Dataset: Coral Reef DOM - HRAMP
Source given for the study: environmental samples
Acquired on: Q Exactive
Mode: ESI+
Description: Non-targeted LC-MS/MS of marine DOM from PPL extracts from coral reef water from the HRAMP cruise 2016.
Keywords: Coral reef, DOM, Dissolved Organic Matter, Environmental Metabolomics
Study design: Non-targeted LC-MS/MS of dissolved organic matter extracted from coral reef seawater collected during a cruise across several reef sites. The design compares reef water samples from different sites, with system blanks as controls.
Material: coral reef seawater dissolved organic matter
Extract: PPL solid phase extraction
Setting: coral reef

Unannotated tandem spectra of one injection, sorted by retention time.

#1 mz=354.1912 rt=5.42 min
pk 117.0910 28; pk 123.0804 7; pk 145.1012 6; pk 157.1017 6; pk 173.0961 9; pk 175.1116 12; pk 175.1333 14; pk 177.0912 6; pk 187.1112 7; pk 213.1274 9; pk 219.1017 7; pk 223.1120 6; pk 227.1431 7; pk 229.1226 6; pk 231.1387 8; pk 241.1221 8; pk 255.1381 16; pk 257.1538 9; pk 259.1323 12; pk 273.1124 8; pk 273.1479 20; pk 275.1637 18; pk 277.1431 7; pk 283.1328 15; pk 290.1440 7; pk 291.1225 10; pk 291.1582 7; pk 301.1429 33; pk 309.2266 16; pk 318.1397 6; pk 319.1167 14; pk 319.1537 44; pk 336.1474 12; pk 336.1836 6; pk 337.1271 14; pk 337.1641 100

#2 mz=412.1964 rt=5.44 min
pk 185.0963 12; pk 197.1322 12; pk 201.0911 11; pk 215.1073 13; pk 225.1273 13; pk 229.1217 17; pk 243.1376 16; pk 245.1171 12; pk 253.1223 14; pk 257.1174 15; pk 257.1541 13; pk 267.1379 15; pk 269.1524 12; pk 271.1324 24; pk 285.1482 26; pk 289.1433 16; pk 299.1274 17; pk 303.1221 21; pk 303.1582 24; pk 313.1053 12; pk 313.1424 38; pk 317.1379 19; pk 331.1169 19; pk 331.1536 65; pk 331.1915 12; pk 335.1493 21; pk 341.1378 18; pk 349.1279 22; pk 349.1652 42; pk 359.1113 12; pk 359.1490 65; pk 359.1865 13; pk 377.1212 33; pk 377.1597 100; pk 395.1312 20; pk 395.1733 54

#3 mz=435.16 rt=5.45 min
pk 97.0642 5; pk 109.0642 7; pk 114.0906 7; pk 133.1005 5; pk 145.1003 5; pk 157.1000 5; pk 171.1159 7; pk 199.1102 6; pk 201.0897 7; pk 211.1465 6; pk 225.1263 5; pk 265.1202 5; pk 281.1490 7; pk 283.1304 5; pk 297.1453 5; pk 307.1296 5; pk 311.1243 6; pk 311.1607 5; pk 325.1408 7; pk 327.1568 6; pk 343.1512 6; pk 353.1356 8; pk 353.1733 6; pk 357.1300 5; pk 357.1689 5; pk 371.1460 15; pk 371.1892 10; pk 373.1592 7; pk 381.1663 6; pk 389.1557 8; pk 399.1322 9; pk 399.1767 9; pk 403.1350 6; pk 417.1462 16; pk 417.1925 9; pk 435.1592 100

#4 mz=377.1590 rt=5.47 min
pk 105.0700 6; pk 119.0856 7; pk 143.0853 6; pk 145.1014 6; pk 157.1013 8; pk 173.0964 6; pk 183.1169 8; pk 189.0906 6; pk 197.1320 6; pk 211.1115 7; pk 215.1061 6; pk 225.1278 10; pk 227.1068 7; pk 229.1218 6; pk 241.1226 6; pk 243.1379 6; pk 253.1217 8; pk 267.1376 11; pk 269.1540 6; pk 271.1321 8; pk 285.1481 14; pk 295.1318 9; pk 295.1682 6; pk 299.1279 6; pk 313.1429 21; pk 313.1794 6; pk 315.1581 6; pk 317.1385 8; pk 331.1547 15; pk 341.1378 12; pk 341.1759 10; pk 345.1338 6; pk 359.1101 6; pk 359.1490 26; pk 359.1864 11; pk 377.1579 100

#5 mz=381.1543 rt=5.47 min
pk 119.0856 15; pk 123.0800 13; pk 145.1009 15; pk 147.0806 13; pk 157.1013 15; pk 161.0963 16; pk 171.1168 15; pk 173.0962 19; pk 175.1116 14; pk 201.0904 13; pk 211.1122 13; pk 213.1276 13; pk 215.1068 21; pk 225.1272 18; pk 229.1225 26; pk 243.1381 21; pk 253.1221 14; pk 257.1176 23; pk 257.1531 17; pk 271.1324 29; pk 271.1682 15; pk 275.1281 19; pk 285.1479 14; pk 289.1430 16; pk 299.1269 21; pk 299.1632 21; pk 303.1226 15; pk 317.1376 43; pk 317.1742 22; pk 327.1587 15; pk 335.1490 19; pk 345.1326 31; pk 345.1699 32; pk 363.1437 46; pk 363.1824 21; pk 381.1516 100

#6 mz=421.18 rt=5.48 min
pk 83.0494 10; pk 105.0697 11; pk 107.0854 10; pk 109.0645 12; pk 119.0855 13; pk 145.1013 11; pk 157.1013 10; pk 161.0963 11; pk 211.1116 10; pk 215.1070 9; pk 225.1272 10; pk 227.1066 11; pk 239.1432 11; pk 255.1377 10; pk 269.1531 11; pk 283.1327 10; pk 297.1479 13; pk 311.1276 10; pk 311.1639 10; pk 315.1581 11; pk 321.1484 12; pk 339.1592 16; pk 343.1538 11; pk 357.1328 15; pk 357.1703 22; pk 359.1464 10; pk 359.1858 11; pk 367.1542 12; pk 375.1397 14; pk 375.1821 12; pk 385.1197 14; pk 385.1664 19; pk 389.1618 10; pk 403.1270 25; pk 403.1807 34; pk 421.1862 100

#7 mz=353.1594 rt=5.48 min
pk 95.0855 12; pk 109.0648 12; pk 119.0855 10; pk 133.1009 12; pk 145.1010 14; pk 157.1013 13; pk 159.1171 18; pk 171.1170 12; pk 173.0959 13; pk 185.1328 12; pk 187.1121 19; pk 189.0910 14; pk 191.1060 11; pk 201.1273 17; pk 215.1065 15; pk 229.1224 16; pk 230.1404 13; pk 233.1164 13; pk 243.1380 25; pk 245.1532 11; pk 247.1325 15; pk 257.1180 15; pk 261.1476 17; pk 271.1324 31; pk 271.1683 11; pk 275.1276 19; pk 289.1428 42; pk 293.1378 14; pk 299.1270 11; pk 307.1533 22; pk 317.1379 36; pk 317.1747 12; pk 335.1118 11; pk 335.1487 45; pk 336.1496 11; pk 353.1572 100

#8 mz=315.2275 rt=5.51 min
pk 114.0914 100; pk 129.0910 5; pk 146.1175 11; pk 149.0598 9; pk 241.1918 4; pk 242.1750 15; pk 259.2010 5; pk 269.1529 4; pk 315.2271 18

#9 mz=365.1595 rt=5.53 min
pk 109.0648 12; pk 119.0857 13; pk 135.0802 13; pk 145.1012 12; pk 147.0799 12; pk 157.1011 14; pk 159.1168 14; pk 161.0961 12; pk 171.1169 17; pk 173.0965 16; pk 183.1158 14; pk 187.1109 12; pk 199.1114 15; pk 203.1053 12; pk 213.1273 15; pk 227.1082 16; pk 227.1432 17; pk 229.1229 12; pk 241.1221 17; pk 245.1159 12; pk 255.1376 21; pk 257.1533 15; pk 259.1326 20; pk 273.1481 22; pk 283.1326 22; pk 283.1690 12; pk 287.1278 16; pk 301.1427 33; pk 301.1791 16; pk 305.1375 13; pk 319.1540 33; pk 329.1379 32; pk 329.1743 19; pk 347.1489 53; pk 347.1861 23; pk 365.1573 100

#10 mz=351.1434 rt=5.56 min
pk 107.0856 12; pk 109.0650 16; pk 119.0857 13; pk 145.1014 15; pk 157.1010 14; pk 159.0806 12; pk 159.1167 13; pk 171.1167 18; pk 173.0961 14; pk 175.1119 15; pk 183.1165 12; pk 187.1113 12; pk 189.0912 12; pk 199.1120 14; pk 203.1072 16; pk 213.1272 18; pk 217.1220 20; pk 227.1077 16; pk 229.1216 15; pk 231.1367 15; pk 243.1381 17; pk 245.1171 20; pk 259.1327 28; pk 269.1188 15; pk 269.1528 21; pk 273.1119 18; pk 287.1271 33; pk 287.1637 26; pk 289.1409 13; pk 305.1377 42; pk 305.1742 16; pk 315.1222 23; pk 315.1584 26; pk 333.1322 43; pk 333.1702 37; pk 351.1422 100

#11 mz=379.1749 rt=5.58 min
pk 145.1013 23; pk 157.1014 25; pk 159.1172 25; pk 171.1167 23; pk 173.0963 23; pk 185.1327 19; pk 187.1115 19; pk 199.1114 21; pk 213.1275 19; pk 217.1222 21; pk 227.1064 24; pk 227.1419 24; pk 229.1219 23; pk 231.1016 21; pk 241.1229 32; pk 243.1374 25; pk 255.1381 39; pk 269.1180 26; pk 269.1531 43; pk 273.1127 20; pk 273.1475 27; pk 287.1275 26; pk 287.1629 22; pk 297.1112 19; pk 297.1482 42; pk 301.1425 27; pk 315.1218 47; pk 315.1587 60; pk 319.1552 21; pk 325.1436 19; pk 333.1337 38; pk 333.1636 32; pk 343.1546 58; pk 361.1267 51; pk 361.1656 70; pk 379.1766 100

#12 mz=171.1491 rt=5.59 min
pk 83.0856 11; pk 89.0709 70; pk 171.1491 100

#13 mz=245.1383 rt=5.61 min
pk 79.0546 6; pk 83.0857 100; pk 93.0699 13; pk 95.0856 8; pk 97.0648 4; pk 107.0854 5; pk 111.0805 69; pk 119.0855 4; pk 121.0648 7; pk 121.1012 19; pk 129.0909 8; pk 135.1168 5; pk 139.0753 30; pk 139.1118 9; pk 143.1068 8; pk 145.1014 6; pk 157.0861 46; pk 163.1118 9; pk 171.1171 4; pk 175.0966 39; pk 189.1121 40; pk 227.1281 7; pk 245.1383 61

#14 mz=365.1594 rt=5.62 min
pk 107.0854 15; pk 109.0649 12; pk 133.1011 15; pk 147.0804 12; pk 157.1011 14; pk 159.1167 14; pk 161.0963 12; pk 171.1167 18; pk 173.0961 13; pk 185.1321 15; pk 199.1114 16; pk 201.1274 13; pk 213.1277 16; pk 217.1224 14; pk 227.1068 12; pk 227.1428 17; pk 229.1221 12; pk 231.1384 15; pk 241.1226 22; pk 245.1181 16; pk 255.1375 31; pk 259.1326 19; pk 273.1479 25; pk 283.1321 25; pk 283.1684 18; pk 287.1273 20; pk 301.1427 41; pk 301.1788 16; pk 305.1377 16; pk 311.1632 12; pk 319.1542 25; pk 329.1384 32; pk 329.1742 23; pk 347.1490 52; pk 347.1857 24; pk 365.1574 100

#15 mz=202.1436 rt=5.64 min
pk 79.0544 6; pk 83.0856 10; pk 93.0699 4; pk 97.1012 31; pk 107.0855 29; pk 124.1120 9; pk 125.0960 48; pk 135.0803 25; pk 142.1226 14; pk 152.1069 9; pk 153.0909 21; pk 170.1175 100

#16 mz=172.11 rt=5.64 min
pk 84.0890 3; pk 89.0710 21; pk 90.0744 10; pk 148.9770 4; pk 157.0887 69; pk 172.1121 100

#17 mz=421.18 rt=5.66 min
pk 95.0856 8; pk 105.0699 9; pk 107.0853 9; pk 109.0647 11; pk 119.0855 10; pk 123.0803 8; pk 135.0802 9; pk 145.1013 8; pk 157.1010 9; pk 169.1011 8; pk 171.1165 10; pk 177.0908 9; pk 201.0905 8; pk 209.1324 7; pk 225.1274 8; pk 243.1373 8; pk 255.1372 9; pk 269.1167 9; pk 269.1532 8; pk 283.1316 9; pk 283.1685 8; pk 297.1481 12; pk 311.1633 9; pk 325.1437 9; pk 329.1377 9; pk 329.1753 9; pk 339.1594 14; pk 343.1544 8; pk 357.1696 19; pk 359.1842 8; pk 375.1438 9; pk 375.1840 12; pk 385.1652 16; pk 403.1363 18; pk 403.1796 22; pk 421.1843 100

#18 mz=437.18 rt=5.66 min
pk 83.0493 17; pk 93.0699 18; pk 107.0854 22; pk 109.0646 21; pk 119.0855 15; pk 121.0648 16; pk 123.0804 15; pk 133.1010 18; pk 145.1012 16; pk 151.0753 14; pk 157.1011 16; pk 173.0961 14; pk 211.1121 19; pk 215.1063 14; pk 227.1070 16; pk 239.1069 15; pk 243.1376 15; pk 253.1227 22; pk 255.1375 16; pk 267.1369 16; pk 283.1682 15; pk 285.1486 15; pk 295.1313 19; pk 309.1479 15; pk 313.1429 21; pk 327.1592 21; pk 341.1387 18; pk 355.1541 33; pk 359.1487 20; pk 373.1650 35; pk 383.1483 17; pk 391.1771 14; pk 401.1592 35; pk 405.1544 20; pk 419.1678 45; pk 437.1769 100

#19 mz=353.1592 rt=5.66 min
pk 107.0854 16; pk 123.0805 18; pk 133.1013 15; pk 135.0803 15; pk 145.1014 18; pk 159.1169 19; pk 161.0957 17; pk 171.1169 18; pk 173.0964 23; pk 173.1323 18; pk 175.1110 16; pk 185.1319 16; pk 187.1119 20; pk 197.1330 16; pk 201.1268 21; pk 203.1062 18; pk 215.1065 21; pk 229.1227 28; pk 230.1409 18; pk 233.1160 16; pk 243.1382 34; pk 245.1532 20; pk 247.1322 21; pk 257.1164 19; pk 261.1476 20; pk 271.1327 31; pk 275.1273 30; pk 289.1429 56; pk 293.1346 16; pk 299.1273 20; pk 307.1532 32; pk 317.1379 45; pk 317.1745 22; pk 335.1483 69; pk 335.1851 21; pk 353.1570 100

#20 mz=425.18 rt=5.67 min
pk 83.0494 19; pk 93.0699 19; pk 95.0856 19; pk 123.0803 25; pk 147.0804 23; pk 149.0963 20; pk 151.0753 19; pk 171.1169 21; pk 173.0961 23; pk 189.0909 23; pk 201.0905 21; pk 203.1066 21; pk 215.1069 19; pk 227.1065 19; pk 229.1226 22; pk 241.1216 21; pk 255.1383 23; pk 259.1326 22; pk 269.1536 21; pk 283.1325 27; pk 287.1281 29; pk 297.1472 25; pk 301.1436 34; pk 315.1233 22; pk 315.1571 32; pk 325.1436 20; pk 329.1391 34; pk 343.1549 46; pk 361.1647 42; pk 371.1486 31; pk 379.1773 20; pk 389.1583 42; pk 390.1612 27; pk 407.1728 62; pk 408.1717 27; pk 425.1778 100

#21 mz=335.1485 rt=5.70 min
pk 81.0701 28; pk 107.0856 8; pk 119.0857 14; pk 133.1012 8; pk 135.0804 9; pk 145.1015 9; pk 149.0968 9; pk 157.1009 9; pk 159.1171 10; pk 169.1002 8; pk 171.1168 9; pk 173.0966 10; pk 177.0914 9; pk 183.1168 9; pk 187.1117 11; pk 197.1334 8; pk 201.0908 8; pk 201.1275 10; pk 211.1134 10; pk 215.1072 13; pk 225.1273 10; pk 227.1436 8; pk 229.1223 16; pk 243.1378 16; pk 253.1216 9; pk 257.1180 9; pk 271.1324 19; pk 271.1689 10; pk 273.1480 8; pk 275.1277 8; pk 289.1431 23; pk 299.1270 13; pk 299.1630 15; pk 317.1382 27; pk 317.1746 21; pk 335.1473 100

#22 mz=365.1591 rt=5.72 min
pk 119.0859 16; pk 135.0802 17; pk 145.1016 18; pk 157.1013 19; pk 159.1171 16; pk 171.1173 18; pk 173.0961 13; pk 183.1160 14; pk 185.0965 15; pk 185.1322 19; pk 187.1125 14; pk 201.0909 13; pk 203.1064 17; pk 213.1274 15; pk 215.1054 14; pk 227.1079 19; pk 227.1431 14; pk 229.1226 14; pk 231.1380 15; pk 241.1226 25; pk 255.1379 30; pk 257.1535 13; pk 259.1321 20; pk 269.1173 13; pk 273.1487 23; pk 283.1325 23; pk 287.1270 24; pk 301.1426 54; pk 301.1785 18; pk 311.1273 15; pk 319.1539 37; pk 329.1380 37; pk 329.1743 20; pk 347.1493 67; pk 347.1868 22; pk 365.1569 100

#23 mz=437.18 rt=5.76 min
pk 81.0700 11; pk 95.0856 11; pk 109.0649 18; pk 123.0803 14; pk 133.1015 11; pk 135.0804 11; pk 145.1012 10; pk 157.1011 11; pk 159.0808 12; pk 177.0910 10; pk 183.1165 10; pk 187.1118 10; pk 215.1065 9; pk 227.1069 10; pk 229.1216 11; pk 239.1434 10; pk 253.1226 12; pk 285.1472 11; pk 295.1319 12; pk 299.1266 11; pk 309.1473 13; pk 311.1630 10; pk 313.1415 10; pk 327.1584 18; pk 337.1433 10; pk 341.1386 12; pk 355.1545 14; pk 359.1491 11; pk 373.1651 28; pk 375.1804 10; pk 383.1479 10; pk 391.1772 15; pk 401.1556 24; pk 405.1553 11; pk 419.1676 33; pk 437.1770 100

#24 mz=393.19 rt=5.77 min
pk 93.0699 14; pk 145.1013 14; pk 149.0959 15; pk 157.1013 23; pk 169.1011 15; pk 171.1170 15; pk 183.1168 15; pk 197.1320 17; pk 199.1124 14; pk 213.1275 16; pk 225.1277 15; pk 227.1069 18; pk 237.1272 16; pk 241.1228 22; pk 243.1376 14; pk 255.1018 14; pk 255.1381 24; pk 269.1169 14; pk 269.1533 28; pk 283.1323 25; pk 283.1689 17; pk 285.1485 17; pk 287.1276 16; pk 301.1430 22; pk 311.1265 20; pk 311.1633 23; pk 315.1583 16; pk 329.1374 38; pk 329.1748 26; pk 339.1593 14; pk 347.1439 25; pk 357.1329 24; pk 357.1721 26; pk 375.1425 41; pk 375.1815 43; pk 393.1907 100

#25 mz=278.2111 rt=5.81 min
pk 79.0544 51; pk 81.0700 38; pk 91.0543 100; pk 93.0699 49; pk 94.0651 14; pk 95.0491 10; pk 95.0856 24; pk 96.0807 14; pk 105.0699 79; pk 106.0651 9; pk 107.0855 20; pk 108.0808 18; pk 110.0964 13; pk 115.0542 17; pk 117.0699 54; pk 119.0855 35; pk 128.0620 26; pk 129.0698 49; pk 131.0855 68; pk 133.1011 20; pk 141.0697 23; pk 142.0778 11; pk 143.0855 48; pk 145.1011 35; pk 148.1120 11; pk 155.0855 30; pk 157.1012 19; pk 159.1167 13; pk 169.1013 28; pk 171.1170 14; pk 173.1327 11; pk 183.1170 19; pk 185.1325 12; pk 242.1902 15; pk 260.2006 37; pk 278.2109 10

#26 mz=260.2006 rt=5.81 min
pk 79.0544 17; pk 81.0702 14; pk 91.0543 38; pk 93.0700 17; pk 94.0652 7; pk 95.0856 9; pk 96.0808 5; pk 105.0700 28; pk 107.0856 9; pk 108.0807 7; pk 110.0965 4; pk 115.0544 5; pk 117.0699 21; pk 119.0856 13; pk 120.0808 4; pk 122.0964 4; pk 128.0621 8; pk 129.0699 19; pk 131.0856 20; pk 133.1013 7; pk 141.0697 7; pk 142.0779 4; pk 143.0857 18; pk 145.1012 11; pk 148.1122 4; pk 155.0859 10; pk 157.1010 8; pk 159.1169 5; pk 169.1010 7; pk 171.1167 5; pk 173.1325 5; pk 183.1169 8; pk 185.1330 5; pk 225.1653 6; pk 242.1914 12; pk 260.2009 100

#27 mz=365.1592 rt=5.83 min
pk 93.0699 12; pk 107.0854 14; pk 119.0854 13; pk 133.1013 12; pk 145.1014 13; pk 157.1015 17; pk 159.1171 17; pk 171.1171 21; pk 173.0963 14; pk 175.1114 14; pk 183.1167 14; pk 185.1324 18; pk 187.1113 13; pk 199.1117 14; pk 213.1280 21; pk 227.1083 13; pk 227.1427 13; pk 231.1370 12; pk 241.1227 22; pk 245.1174 13; pk 255.1377 21; pk 257.1534 12; pk 259.1324 17; pk 273.1481 25; pk 283.1326 26; pk 283.1687 14; pk 287.1273 19; pk 301.1428 42; pk 301.1785 13; pk 305.1374 12; pk 319.1534 28; pk 329.1378 28; pk 329.1747 23; pk 347.1485 54; pk 347.1852 27; pk 365.1574 100

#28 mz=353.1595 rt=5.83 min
pk 107.0855 27; pk 119.0853 29; pk 121.1011 21; pk 123.0805 21; pk 145.1010 21; pk 159.0804 22; pk 159.1170 30; pk 161.0966 23; pk 171.1164 25; pk 173.0961 28; pk 187.1122 29; pk 189.0908 20; pk 191.1070 20; pk 201.1277 29; pk 203.1068 24; pk 205.1225 20; pk 215.1070 26; pk 229.1227 43; pk 230.1402 35; pk 231.1375 21; pk 243.1382 39; pk 245.1533 20; pk 247.1324 27; pk 257.1170 20; pk 261.1471 28; pk 271.1326 50; pk 275.1273 35; pk 289.1429 62; pk 293.1382 27; pk 299.1273 20; pk 307.1537 46; pk 317.1376 55; pk 317.1745 23; pk 335.1481 80; pk 335.1851 28; pk 353.1569 100

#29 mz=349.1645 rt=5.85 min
pk 93.0701 11; pk 107.0858 10; pk 119.0856 10; pk 133.1011 11; pk 145.1013 11; pk 157.1012 14; pk 159.1163 11; pk 171.1165 15; pk 173.0964 13; pk 183.1172 11; pk 187.1118 10; pk 197.1327 13; pk 211.1123 10; pk 211.1487 10; pk 215.1069 11; pk 225.1278 13; pk 229.1225 12; pk 239.1428 10; pk 243.1385 17; pk 257.1172 10; pk 257.1540 20; pk 267.1403 12; pk 267.1733 16; pk 271.1327 10; pk 285.1479 30; pk 285.1840 15; pk 289.1430 11; pk 303.1215 10; pk 303.1587 26; pk 313.0801 13; pk 313.1428 18; pk 313.1790 16; pk 331.1169 11; pk 331.1539 39; pk 331.1909 13; pk 349.1632 100

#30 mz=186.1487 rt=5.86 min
pk 81.0701 5; pk 91.0543 21; pk 93.0699 22; pk 95.0855 70; pk 109.1012 79; pk 112.1121 5; pk 119.0855 50; pk 134.0964 13; pk 136.1122 8; pk 137.0961 94; pk 154.1226 33; pk 186.1488 100

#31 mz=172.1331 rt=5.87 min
pk 81.0700 5; pk 83.0857 5; pk 95.0856 7; pk 109.1012 100; pk 111.0804 4; pk 119.0855 8; pk 137.0961 7; pk 155.1066 17

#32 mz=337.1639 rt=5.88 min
pk 99.0443 11; pk 109.0648 14; pk 119.0855 13; pk 133.1016 14; pk 135.0806 14; pk 145.1010 15; pk 149.0960 12; pk 157.1012 15; pk 159.1170 14; pk 161.0960 13; pk 171.1166 19; pk 173.0964 14; pk 173.1322 14; pk 175.1114 13; pk 185.1328 15; pk 187.1124 13; pk 191.1066 12; pk 203.1063 12; pk 213.1275 18; pk 217.1226 16; pk 227.1428 13; pk 231.1377 22; pk 245.1172 13; pk 245.1534 23; pk 255.1375 21; pk 259.1328 17; pk 273.1480 31; pk 277.1432 12; pk 283.1324 11; pk 291.1219 14; pk 291.1589 22; pk 301.1426 32; pk 319.1167 14; pk 319.1531 43; pk 319.1909 12; pk 337.1627 100

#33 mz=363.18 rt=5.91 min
pk 95.0855 10; pk 107.0855 10; pk 133.1010 10; pk 145.1011 14; pk 147.0803 10; pk 157.1017 12; pk 171.1170 13; pk 173.0967 11; pk 183.1173 11; pk 187.1115 12; pk 197.1326 10; pk 199.1115 10; pk 211.1119 13; pk 211.1488 11; pk 215.1072 11; pk 227.1430 9; pk 229.1228 10; pk 239.1437 12; pk 243.1387 12; pk 257.1165 11; pk 257.1536 15; pk 271.1360 13; pk 271.1654 12; pk 281.1528 17; pk 285.1484 14; pk 299.1272 17; pk 299.1635 25; pk 303.1588 11; pk 309.1475 11; pk 317.1378 12; pk 317.1752 16; pk 327.1219 10; pk 327.1591 25; pk 345.1324 21; pk 345.1696 34; pk 363.1792 100

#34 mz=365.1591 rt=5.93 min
pk 83.0493 12; pk 119.0858 13; pk 121.1013 15; pk 133.1011 13; pk 145.1009 14; pk 157.1018 14; pk 159.1169 14; pk 161.0962 16; pk 171.1166 14; pk 173.0960 13; pk 177.0917 12; pk 185.0955 14; pk 187.1118 14; pk 201.1276 12; pk 213.1275 17; pk 217.1232 13; pk 227.1068 13; pk 227.1431 14; pk 229.1223 13; pk 231.1372 15; pk 241.1227 17; pk 245.1166 12; pk 255.1372 22; pk 257.1546 14; pk 259.1319 15; pk 273.1480 22; pk 283.1321 22; pk 287.1272 16; pk 301.1426 43; pk 301.1791 17; pk 319.1543 26; pk 329.1376 29; pk 329.1744 17; pk 347.1490 44; pk 347.1861 23; pk 365.1570 100

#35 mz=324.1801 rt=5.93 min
pk 91.0543 31; pk 93.0700 13; pk 99.0442 4; pk 105.0700 10; pk 109.0651 5; pk 117.0699 7; pk 119.0855 4; pk 121.0648 100; pk 129.0697 7; pk 131.0854 6; pk 133.0647 10; pk 143.0855 6; pk 147.0806 7; pk 151.0756 5; pk 155.0858 5; pk 161.0598 9; pk 162.0680 4; pk 163.0757 4; pk 175.0756 4; pk 179.0700 4; pk 183.1170 12; pk 192.0933 4; pk 197.1327 10; pk 201.1119 5; pk 207.1170 22; pk 209.1324 5; pk 211.1117 5; pk 213.1274 4; pk 225.1277 59; pk 243.1380 16; pk 253.1223 36; pk 271.1327 67; pk 289.1429 58; pk 307.1534 51; pk 324.1815 9

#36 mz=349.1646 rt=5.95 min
pk 81.0700 9; pk 107.0855 9; pk 109.0649 10; pk 119.0857 11; pk 133.1011 9; pk 145.1007 11; pk 157.1013 12; pk 159.1172 13; pk 161.0958 10; pk 171.1171 12; pk 173.0968 10; pk 173.1324 9; pk 183.1161 11; pk 187.1114 11; pk 197.1328 12; pk 211.1116 9; pk 213.1284 8; pk 215.1068 9; pk 215.1433 9; pk 225.1264 11; pk 229.1231 10; pk 239.1438 10; pk 243.1364 15; pk 257.1534 17; pk 267.1377 14; pk 271.1326 11; pk 285.1481 30; pk 285.1836 9; pk 289.1425 11; pk 303.1581 22; pk 313.1430 22; pk 313.1791 9; pk 331.1159 9; pk 331.1541 38; pk 331.1898 15; pk 349.1630 100

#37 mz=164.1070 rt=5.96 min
pk 93.0700 8; pk 94.0652 65; pk 119.0492 62; pk 164.1071 100

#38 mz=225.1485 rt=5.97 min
pk 81.0701 4; pk 85.0285 100; pk 107.0856 9; pk 121.1012 8; pk 123.1168 57; pk 125.0962 6; pk 139.1118 4; pk 149.0961 6; pk 151.0754 11; pk 167.1067 7; pk 207.1381 99; pk 225.1487 28

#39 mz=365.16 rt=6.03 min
pk 93.0700 9; pk 107.0855 9; pk 119.0857 12; pk 121.1008 12; pk 145.1011 10; pk 157.1006 10; pk 159.1165 12; pk 171.1168 13; pk 173.0958 12; pk 175.1118 11; pk 185.1320 10; pk 187.1120 13; pk 199.1119 10; pk 213.1278 13; pk 217.1220 10; pk 227.1442 10; pk 229.1219 10; pk 231.1374 9; pk 241.1223 13; pk 245.1532 9; pk 255.1384 16; pk 259.1331 13; pk 273.1483 17; pk 283.1324 17; pk 283.1681 11; pk 301.1426 29; pk 301.1786 14; pk 305.1379 10; pk 311.1636 10; pk 319.1534 24; pk 319.1903 9; pk 329.1374 19; pk 329.1746 16; pk 347.1488 40; pk 347.1858 20; pk 365.1570 100

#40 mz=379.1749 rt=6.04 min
pk 107.0854 12; pk 119.0855 11; pk 121.1011 10; pk 133.1012 10; pk 145.1011 10; pk 157.1009 13; pk 159.1175 11; pk 161.0956 9; pk 171.1167 16; pk 185.0956 9; pk 187.1117 10; pk 189.0907 9; pk 191.1065 10; pk 203.1065 10; pk 213.1275 11; pk 215.1068 10; pk 227.1073 11; pk 227.1437 13; pk 241.1224 14; pk 255.1378 16; pk 259.1323 9; pk 269.1537 17; pk 273.1476 11; pk 283.1335 11; pk 287.1273 14; pk 287.1635 10; pk 297.1476 21; pk 301.1430 15; pk 315.1223 11; pk 315.1584 30; pk 325.1429 11; pk 333.1687 20; pk 343.1543 28; pk 361.1269 14; pk 361.1647 42; pk 379.1734 100
